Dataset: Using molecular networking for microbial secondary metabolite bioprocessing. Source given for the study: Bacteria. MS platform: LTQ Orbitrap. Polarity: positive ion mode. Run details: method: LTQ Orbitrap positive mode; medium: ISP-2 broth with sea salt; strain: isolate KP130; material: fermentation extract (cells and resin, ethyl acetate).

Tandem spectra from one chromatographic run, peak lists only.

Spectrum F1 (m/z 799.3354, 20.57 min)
Minor [4 to 15%] | 273.8177; 299.1095; 438.1799; 472.1871; 539.2090; 558.2217
Major [15 to 50%] | 281.0995; 351.1410; 367.1361; 385.1468; 453.1730; 524.2177; 610.2540; 644.2596; 696.2905
Dominant [over 50%] | 437.1776; 471.1832; 523.2142; 557.2200; 609.2510; 643.2563; 695.2870

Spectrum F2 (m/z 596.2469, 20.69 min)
Minor [4 to 15%] | 184.1123; 213.0736; 493.2010; 559.3419
Major [15 to 50%] | 212.1071; 273.8186; 281.0996; 299.1103; 386.1503; 406.1622; 424.1734; 492.1989; 510.2094
Dominant [over 50%] | 385.1471

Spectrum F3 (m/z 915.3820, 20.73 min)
Major [15 to 50%] | 367.1360; 381.1520; 453.1728; 467.1886; 471.1833; 539.2091; 557.2196; 571.2351; 640.2645; 643.2563; 657.2720; 726.3010; 729.2922; 743.3075; 812.3379; 815.3290; 830.3478
Dominant [over 50%] | 553.2248; 639.2613; 725.2976; 811.3339; 829.3442

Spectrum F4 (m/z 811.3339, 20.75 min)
Minor [4 to 15%] | 252.1539; 281.0999; 284.0788; 295.1150; 448.2721; 454.1764; 468.1930; 554.2280; 645.5146
Major [15 to 50%] | 273.8181; 367.1361; 381.1524; 453.1730; 467.1887; 539.2097; 625.2459; 640.2645; 711.2812; 726.3010
Dominant [over 50%] | 553.2255; 639.2618; 725.2979

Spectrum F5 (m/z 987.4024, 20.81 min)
Major [15 to 50%] | 367.1365; 471.1838; 540.2131; 626.2502; 644.2605; 712.2861; 730.2966; 798.3229; 816.3333; 884.3598; 902.3699
Dominant [over 50%] | 453.1733; 539.2095; 557.2203; 625.2466; 643.2571; 711.2826; 729.2930; 797.3195; 815.3299; 883.3559; 901.3663

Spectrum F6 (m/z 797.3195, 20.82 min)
Minor [4 to 15%] | 454.1761; 645.4920
Major [15 to 50%] | 273.8182; 281.0998; 367.1366; 540.2134; 626.2504; 712.2856
Dominant [over 50%] | 453.1734; 539.2098; 625.2468; 711.2828

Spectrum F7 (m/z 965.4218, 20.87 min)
Minor [4 to 15%] | 273.8185; 327.1433; 363.1646; 413.1807; 499.2171; 585.2537; 671.2901; 757.3268
Major [15 to 50%] | 345.1542; 449.2019; 535.2383; 621.2746; 707.3117; 793.3484; 861.3744; 947.4101
Dominant [over 50%] | 431.1909; 517.2277; 603.2643; 689.3008; 775.3372; 879.3840

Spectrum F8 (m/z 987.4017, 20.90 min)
Major [15 to 50%] | 367.1366; 471.1839; 540.2132; 626.2504; 644.2603; 712.2864; 730.2966; 798.3227; 816.3330; 884.3600; 902.3701
Dominant [over 50%] | 453.1734; 539.2097; 557.2204; 625.2468; 643.2571; 711.2828; 729.2933; 797.3198; 815.3300; 883.3560; 901.3663

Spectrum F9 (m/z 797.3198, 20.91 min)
Minor [4 to 15%] | 368.1384; 454.1764; 540.2134; 645.4675
Major [15 to 50%] | 273.8184; 281.0996; 367.1364; 626.2505; 712.2857
Dominant [over 50%] | 453.1733; 539.2098; 625.2467; 711.2827

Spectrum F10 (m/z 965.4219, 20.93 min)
Minor [4 to 15%] | 273.8186; 363.1652; 413.1808; 499.2169; 585.2540; 671.2906; 757.3265
Major [15 to 50%] | 327.1439; 345.1544; 449.2019; 535.2383; 621.2752; 707.3125; 793.3486; 861.3751; 947.4101
Dominant [over 50%] | 431.1912; 517.2277; 603.2645; 689.3007; 775.3375; 879.3844

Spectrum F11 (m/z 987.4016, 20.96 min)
Major [15 to 50%] | 367.1366; 471.1839; 540.2131; 626.2502; 644.2604; 712.2862; 730.2966; 798.3236; 816.3339; 884.3600; 902.3702
Dominant [over 50%] | 453.1734; 539.2095; 557.2203; 625.2467; 643.2570; 711.2825; 729.2933; 797.3196; 815.3301; 883.3559; 901.3665

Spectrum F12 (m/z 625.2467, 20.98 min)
Minor [4 to 15%] | 368.1403; 454.1773
Major [15 to 50%] | 273.8184; 281.0997; 540.2132
Dominant [over 50%] | 367.1364; 453.1734; 539.2098
